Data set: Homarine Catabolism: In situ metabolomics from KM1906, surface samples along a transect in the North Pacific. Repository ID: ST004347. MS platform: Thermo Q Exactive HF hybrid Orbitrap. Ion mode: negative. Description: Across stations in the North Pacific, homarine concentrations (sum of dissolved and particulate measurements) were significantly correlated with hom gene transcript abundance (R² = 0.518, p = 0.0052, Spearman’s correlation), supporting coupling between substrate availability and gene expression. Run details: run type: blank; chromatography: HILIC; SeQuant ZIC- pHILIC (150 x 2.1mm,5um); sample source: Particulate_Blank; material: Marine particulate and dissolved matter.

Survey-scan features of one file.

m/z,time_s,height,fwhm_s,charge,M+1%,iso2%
77.053,741,3.2e5,17,-,-,-
140.965,743,3.5e5,252,-,-,-
61.987,744,1.7e6,8,-,-,-
95.979,744,8.7e5,13,-,-,-
75.993,746,9.1e5,17,1,7,-
353.150,749,3.8e6,13,-,-,-
75.993,749,8.5e5,6,-,-,-
352.146,750,5.7e5,12,-,-,-
96.976,751,5.9e5,22,-,-,-
132.056,752,4.5e5,18,-,-,-
106.040,754,1.8e6,10,1,6,-
107.035,754,6.1e5,10,-,-,-
80.964,755,5.3e5,21,-,-,-
109.040,755,4.6e5,10,-,-,-
214.080,755,3.9e5,28,-,-,-
61.987,756,1.8e6,15,-,-,-
95.979,757,1.0e6,5,-,-,-
76.990,759,9.8e5,41,-,-,-
61.017,759,3.9e5,9,-,-,-
95.979,761,8.4e5,25,-,-,-
133.984,761,4.7e5,39,-,-,-
134.960,763,6.8e5,12,-,-,-
106.040,764,1.5e6,5,-,-,-
75.993,765,7.8e5,5,-,-,-
121.028,766,3.9e5,22,-,-,-
61.987,767,1.6e6,13,-,-,-
165.019,767,1.4e6,16,1,11,-
80.964,768,4.7e5,64,-,-,-
96.976,769,5.6e5,5,-,-,-
83.024,771,5.3e5,4,-,-,-
75.993,772,8.7e5,9,-,-,-
214.080,773,3.7e5,20,1,14,-
61.987,776,1.4e6,10,-,-,-
75.993,779,9.6e5,5,-,-,-
96.976,779,5.5e5,27,-,-,-
61.987,787,1.4e6,4,-,-,-
75.993,788,8.4e5,6,-,-,-
134.981,788,5.6e5,96,-,-,-
107.036,793,5.2e5,6,-,-,-
148.961,794,7.1e5,161,-,-,-
132.056,794,5.5e5,17,-,-,-
145.051,794,3.4e5,6,-,-,-
121.051,794,3.2e5,5,-,-,-
95.979,795,7.3e5,29,-,-,-
75.993,802,9.1e5,18,-,-,-
154.947,803,7.9e5,38,-,-,-
214.081,804,3.9e5,14,-,-,-
61.017,807,4.6e5,13,-,-,-
106.040,814,3.5e6,5,1,5,-
83.024,814,1.1e6,4,-,-,-
109.040,814,9.8e5,5,-,-,-
107.035,814,9.7e5,5,-,-,-
145.051,814,4.6e5,5,-,-,-
200.986,814,4.3e5,34,-,-,-
68.013,814,3.6e5,5,-,-,-
92.024,814,3.5e5,5,-,-,-
65.013,814,3.5e5,5,-,-,-
75.993,817,8.9e5,9,-,-,-
95.979,818,7.6e5,20,-,-,-
190.974,818,5.2e5,132,-,-,-
107.035,823,5.3e5,7,-,-,-
214.081,825,3.8e5,10,-,-,-
75.993,826,8.7e5,10,-,-,-
132.983,830,2.0e6,146,-,-,-
80.964,831,7.0e5,69,-,-,-
107.035,831,6.6e5,7,-,-,-
132.056,831,4.5e5,7,-,-,-
91.029,831,3.7e5,7,-,-,-
134.981,832,5.8e5,14,1,17,-
133.984,833,5.3e5,69,-,-,-
106.040,834,2.2e6,7,-,-,-
134.960,834,6.8e5,40,-,-,-
83.024,834,4.6e5,8,-,-,-
61.987,835,1.3e6,38,-,-,-
154.947,836,4.4e5,5,-,-,-
61.017,837,4.6e5,12,-,-,-
98.955,838,4.7e5,4,-,-,-
194.930,840,3.3e5,5,-,-,-
252.915,842,1.7e6,4,-,-,-
270.926,842,5.7e5,4,-,-,-
174.937,843,3.4e6,28,-,-,-
140.976,843,2.0e6,5,-,-,-
95.983,843,1.1e6,5,-,-,-
236.884,846,7.1e5,21,-,-,-
214.081,847,4.5e5,11,-,-,-
176.916,850,7.4e5,19,-,-,-
96.712,850,3.4e5,10,-,-,-
196.923,851,6.7e6,21,-,-,-
196.931,851,1.1e6,20,-,-,-
330.842,851,1.1e6,17,-,-,-
254.894,851,8.6e5,21,-,-,-
194.927,852,7.0e7,21,-,-,-
136.939,852,1.0e7,27,-,-,-
216.897,852,6.1e6,20,-,-,-
314.865,852,5.4e6,17,1,14,26
96.959,853,3.8e8,22,-,-,-
216.909,853,1.7e6,18,-,-,-
195.926,853,1.3e6,21,-,-,-
106.040,853,2.6e6,5,-,-,-
61.996,853,8.4e5,761,-,-,-
107.035,853,8.3e5,9,-,-,-
91.029,853,5.8e5,12,-,-,-
132.056,853,5.6e5,6,-,-,-
131.035,853,3.4e5,8,-,-,-
98.955,854,1.7e7,21,-,-,-
137.940,854,1.4e6,26,1,16,-
218.894,854,1.0e6,20,-,-,-
217.897,854,8.3e5,21,-,-,-
214.080,854,6.1e5,94,-,-,-
96.941,854,4.6e5,19,-,-,-
93.033,854,3.6e5,321,-,-,-
227.021,854,3.2e5,23,-,-,-
98.963,855,3.3e6,21,-,-,-
118.941,855,1.7e6,27,-,-,-
138.937,855,1.2e6,26,-,-,-
96.976,855,8.9e5,63,-,-,-
97.963,855,7.1e5,22,-,-,-
96.942,855,5.1e5,11,-,-,-
336.834,855,4.1e5,22,-,-,-
61.995,856,8.5e6,763,-,-,-
79.956,856,1.8e6,22,-,-,-
256.877,856,5.4e5,24,-,-,-
62.996,857,6.4e6,763,-,-,-
97.958,857,3.1e6,21,-,-,-
152.917,857,2.1e6,26,-,-,-
96.909,857,8.8e5,19,-,-,-
232.874,858,1.2e6,19,-,-,-
97.009,858,6.7e5,14,-,-,-
195.931,860,4.0e5,18,-,-,-
83.024,861,1.0e6,4,-,-,-
109.040,861,8.7e5,5,-,-,-
96.712,861,3.9e5,15,-,-,-
68.013,861,3.9e5,7,-,-,-
97.207,862,4.6e5,21,-,-,-
214.080,862,4.1e5,50,-,-,-
115.075,863,4.3e5,126,-,-,-
214.917,863,4.2e5,30,-,-,-
97.010,863,3.5e5,14,-,-,-
176.932,865,4.6e5,29,-,-,-
252.915,868,1.7e6,5,-,-,-
270.926,868,7.0e5,5,-,-,-
95.979,869,7.8e5,43,-,-,-
134.981,875,5.3e5,11,-,-,-
75.993,877,1.0e6,36,-,-,-
134.960,877,6.0e5,37,-,-,-
95.979,879,6.8e5,15,-,-,-
61.987,880,1.1e6,13,-,-,-
214.081,880,3.9e5,27,-,-,-
76.990,884,1.1e6,39,-,-,-
116.928,886,1.1e6,16,-,-,-
95.979,891,6.4e5,6,-,-,-
75.993,896,1.0e6,5,1,6,-
75.993,904,9.9e5,9,-,-,-
106.040,906,1.9e6,5,-,-,-
83.024,906,5.2e5,5,-,-,-
61.987,908,1.1e6,14,-,-,-
133.984,912,5.9e5,54,-,-,-
132.056,914,3.2e5,6,-,-,-
61.987,916,1.1e6,5,-,-,-
61.987,920,1.1e6,7,-,-,-
95.979,922,6.7e5,38,-,-,-
83.024,922,3.9e5,5,-,-,-
75.993,923,9.4e5,8,-,-,-
134.960,924,6.2e5,25,-,-,-
214.080,925,4.5e5,50,-,-,-
61.987,928,1.1e6,5,-,-,-
134.960,928,7.4e5,8,-,-,-
106.040,933,2.5e6,9,-,-,-
109.040,933,8.3e5,7,-,-,-
107.035,933,8.0e5,9,-,-,-
83.024,933,7.0e5,4,-,-,-
132.056,933,5.4e5,9,-,-,-
91.029,933,4.4e5,9,-,-,-
145.051,933,3.9e5,6,-,-,-
75.993,936,9.5e5,4,-,-,-
61.987,937,1.1e6,11,-,-,-
133.984,937,6.4e5,9,-,-,-
75.993,939,1.1e6,5,-,-,-
61.987,944,9.7e5,6,-,-,-
134.981,944,6.6e5,105,-,-,-
61.987,947,1.0e6,9,-,-,-
195.906,953,4.2e5,101,1,16,-
214.080,954,4.7e5,60,-,-,-
61.987,956,9.9e5,4,-,-,-
61.017,958,3.8e5,14,-,-,-
106.040,959,2.4e6,4,1,8,-
95.979,959,7.1e5,34,-,-,-
75.993,960,1.0e6,19,-,-,-
194.906,963,2.7e6,103,-,-,-
116.928,964,3.0e6,98,-,-,-
61.987,964,1.0e6,6,-,-,-
106.040,965,3.7e6,5,-,-,-
107.035,965,1.4e6,8,-,-,-
109.040,965,1.0e6,11,-,-,-
83.024,965,9.0e5,8,-,-,-
132.056,965,8.9e5,8,-,-,-
91.029,965,6.1e5,8,-,-,-
145.051,965,6.1e5,8,-,-,-
68.013,965,4.4e5,9,-,-,-
92.024,965,3.9e5,8,-,-,-
136.051,965,3.8e5,8,-,-,-
120.056,965,3.6e5,16,-,-,-
148.051,965,3.6e5,8,-,-,-
122.035,965,3.4e5,6,-,-,-
157.051,965,3.3e5,4,-,-,-
65.013,965,3.2e5,11,-,-,-
117.928,965,3.8e5,84,-,-,-
272.884,966,4.1e5,94,-,-,-
61.987,969,1.1e6,16,-,-,-
95.979,970,6.5e5,18,-,-,-
134.960,970,6.2e5,50,-,-,-
75.993,978,1.0e6,11,-,-,-
133.984,979,6.3e5,78,-,-,-
214.081,979,3.9e5,20,-,-,-
61.987,983,1.0e6,9,-,-,-
107.035,985,8.3e5,4,-,-,-
145.051,985,4.9e5,4,-,-,-
109.040,986,7.0e5,5,-,-,-
83.024,986,6.7e5,5,-,-,-
134.981,986,6.0e5,5,-,-,-
75.993,991,1.1e6,9,-,-,-
109.040,1001,7.1e5,20,-,-,-
75.993,1004,1.1e6,6,1,7,-
61.987,1004,1.1e6,11,-,-,-
80.964,1006,5.1e5,23,-,-,-
61.987,1008,9.9e5,4,-,-,-
107.035,1010,7.7e5,14,-,-,-
132.056,1010,5.8e5,5,-,-,-
76.990,1013,1.2e6,200,-,-,-
61.987,1013,9.6e5,4,-,-,-
95.979,1014,5.9e5,40,-,-,-
75.993,1014,1.1e6,14,-,-,-
134.960,1017,6.1e5,19,-,-,-
96.976,1017,4.7e5,244,-,-,-
214.081,1018,4.5e5,30,-,-,-
61.987,1019,1.0e6,13,-,-,-
61.987,1030,9.9e5,6,-,-,-
95.979,1033,5.9e5,14,-,-,-
75.993,1034,9.5e5,6,-,-,-
106.040,1035,3.8e6,6,1,5,-
107.035,1035,1.3e6,6,-,-,-
109.040,1035,1.1e6,8,1,5,-
83.024,1035,9.8e5,5,-,-,-
132.056,1035,7.0e5,6,-,-,-
145.051,1035,6.6e5,4,-,-,-
91.029,1035,6.4e5,5,-,-,-
68.013,1035,5.0e5,5,-,-,-
65.013,1035,4.7e5,4,-,-,-
80.964,1035,4.4e5,29,-,-,-
92.024,1035,4.3e5,6,-,-,-
122.035,1035,3.8e5,4,-,-,-
136.051,1035,3.8e5,4,-,-,-
148.051,1035,3.6e5,6,-,-,-
66.009,1035,3.4e5,4,-,-,-
131.035,1035,3.3e5,5,-,-,-
163.062,1035,3.2e5,6,-,-,-
80.964,1041,3.9e5,7,-,-,-
214.080,1041,3.9e5,6,-,-,-
61.987,1045,1.0e6,22,-,-,-
107.035,1045,8.2e5,9,-,-,-
138.931,1058,4.7e5,6,-,-,-
106.040,1059,4.6e6,5,1,5,2
107.035,1059,1.5e6,5,1,5,-
109.040,1059,1.4e6,4,-,-,-
83.024,1059,1.4e6,4,-,-,-
132.056,1059,9.7e5,5,-,-,-
91.029,1059,8.9e5,4,-,-,-
145.051,1059,6.2e5,5,-,-,-
68.013,1059,6.1e5,4,-,-,-
148.051,1059,5.2e5,4,-,-,-
65.013,1059,4.9e5,4,-,-,-
136.051,1059,4.8e5,3,-,-,-
82.029,1059,4.5e5,4,-,-,-
92.024,1059,4.3e5,4,-,-,-
122.035,1059,4.1e5,4,-,-,-
131.035,1059,4.0e5,4,-,-,-
121.051,1059,3.9e5,5,-,-,-
134.035,1059,3.8e5,5,-,-,-
163.062,1059,3.8e5,5,-,-,-
130.040,1059,3.8e5,5,-,-,-
105.045,1059,3.5e5,5,-,-,-
61.017,1059,3.4e5,9,-,-,-
150.066,1059,3.3e5,4,-,-,-
120.056,1059,3.3e5,7,-,-,-
158.925,1061,1.5e6,16,-,-,-
118.941,1062,1.7e6,17,-,-,-
238.892,1062,4.5e6,17,-,-,-
78.958,1063,4.8e5,15,-,-,-
138.931,1065,5.9e5,12,-,-,-
96.959,1065,3.6e5,84,-,-,-
109.040,1073,6.5e5,16,-,-,-
75.993,1079,1.1e6,15,-,-,-
95.979,1080,6.0e5,8,-,-,-
61.987,1081,9.5e5,9,-,-,-
214.080,1081,4.6e5,43,-,-,-
134.981,1082,6.6e5,112,-,-,-
75.993,1093,1.1e6,11,-,-,-
210.059,1093,6.6e5,30,-,-,-
80.964,1093,6.4e5,42,-,-,-
214.080,1093,5.9e5,46,1,13,-
211.911,1094,3.3e5,14,-,-,-
61.987,1098,1.1e6,16,-,-,-
76.990,1103,1.2e6,14,-,-,-
75.993,1103,1.1e6,20,-,-,-
61.017,1103,4.3e5,13,-,-,-
134.960,1104,6.6e5,83,-,-,-
183.112,1107,5.1e5,34,-,-,-
61.987,1110,1.1e6,9,-,-,-
95.979,1116,6.5e5,74,-,-,-
91.029,1116,4.3e5,23,-,-,-
61.987,1117,1.1e6,7,-,-,-
109.040,1119,8.4e5,15,1,8,-
106.040,1119,2.7e6,18,-,-,-
107.035,1119,9.8e5,16,-,-,-
83.024,1119,8.0e5,12,-,-,-
68.013,1119,4.1e5,7,-,-,-
148.051,1119,3.8e5,8,-,-,-
136.051,1119,3.8e5,9,-,-,-
65.013,1119,3.4e5,7,-,-,-
145.051,1120,4.8e5,5,-,-,-
61.987,1126,9.8e5,4,-,-,-
82.029,1126,3.8e5,7,-,-,-
132.056,1128,6.2e5,8,-,-,-
121.051,1128,3.5e5,7,-,-,-
61.987,1131,9.4e5,4,-,-,-
214.080,1131,4.1e5,30,-,-,-
134.960,1134,5.9e5,68,-,-,-
61.987,1135,9.5e5,5,-,-,-
75.993,1136,1.1e6,12,-,-,-
76.990,1139,1.3e6,29,-,-,-
61.987,1139,9.6e5,11,-,-,-
96.959,1139,3.2e5,165,-,-,-
75.993,1143,1.0e6,6,-,-,-
75.993,1148,1.1e6,13,-,-,-
106.040,1155,3.4e6,6,1,6,-
107.035,1155,1.2e6,5,-,-,-
109.040,1155,1.1e6,5,-,-,-
83.024,1155,8.9e5,4,-,-,-
132.056,1155,6.3e5,9,-,-,-
133.984,1155,6.2e5,144,1,8,-
91.029,1155,6.2e5,5,-,-,-
68.013,1155,4.9e5,4,-,-,-
65.013,1155,4.9e5,4,-,-,-
145.051,1155,4.8e5,5,-,-,-
136.051,1155,4.0e5,5,-,-,-
92.024,1155,4.0e5,5,-,-,-
122.035,1155,4.0e5,4,-,-,-
121.051,1155,3.7e5,5,-,-,-
66.009,1155,3.5e5,5,-,-,-
82.029,1155,3.4e5,3,-,-,-
148.051,1155,3.3e5,5,-,-,-
105.045,1155,3.2e5,6,-,-,-
76.990,1157,1.2e6,18,-,-,-
61.987,1161,9.4e5,5,-,-,-
75.993,1164,1.0e6,5,-,-,-
61.987,1167,9.9e5,9,-,-,-
75.993,1170,1.0e6,6,-,-,-
76.990,1171,1.2e6,17,-,-,-
133.984,1172,6.7e5,42,-,-,-
75.993,1176,1.1e6,15,-,-,-
80.964,1182,6.2e5,62,-,-,-
214.080,1183,4.5e5,105,-,-,-
76.990,1186,1.2e6,11,-,-,-
106.040,1190,2.5e6,9,-,-,-
109.040,1190,7.9e5,8,-,-,-
132.056,1190,6.4e5,7,-,-,-
121.051,1190,3.3e5,6,-,-,-
75.993,1194,1.0e6,8,-,-,-
134.960,1198,5.9e5,111,-,-,-
95.979,1199,5.9e5,22,-,-,-
106.040,1204,2.3e6,17,-,-,-
75.993,1205,1.1e6,11,1,8,-
76.990,1205,1.3e6,46,-,-,-
61.987,1205,1.0e6,17,-,-,-
75.993,1210,1.1e6,5,-,-,-
134.981,1210,8.4e5,147,-,-,-
214.081,1213,3.3e5,6,-,-,-
96.976,1214,4.2e5,50,-,-,-
61.987,1216,1.0e6,26,-,-,-
106.040,1220,2.2e6,14,-,-,-
75.993,1224,9.6e5,6,-,-,-
61.017,1226,4.8e5,6,-,-,-
145.051,1229,3.8e5,9,-,-,-
75.993,1233,8.7e5,13,-,-,-
61.987,1240,9.2e5,7,-,-,-
133.984,1242,5.6e5,36,-,-,-
106.040,1244,2.7e6,6,-,-,-
95.979,1244,5.6e5,32,-,-,-
145.051,1244,3.9e5,6,-,-,-
75.993,1244,1.0e6,13,1,7,-
107.035,1244,9.5e5,7,-,-,-
68.013,1244,4.7e5,5,-,-,-
65.013,1244,3.5e5,6,-,-,-
109.040,1245,9.9e5,7,-,-,-
83.024,1245,9.9e5,5,-,-,-
122.035,1245,4.0e5,6,-,-,-
136.051,1245,3.8e5,6,-,-,-
92.024,1245,3.7e5,7,-,-,-
76.990,1248,1.2e6,15,-,-,-
61.987,1250,1.1e6,15,-,-,-
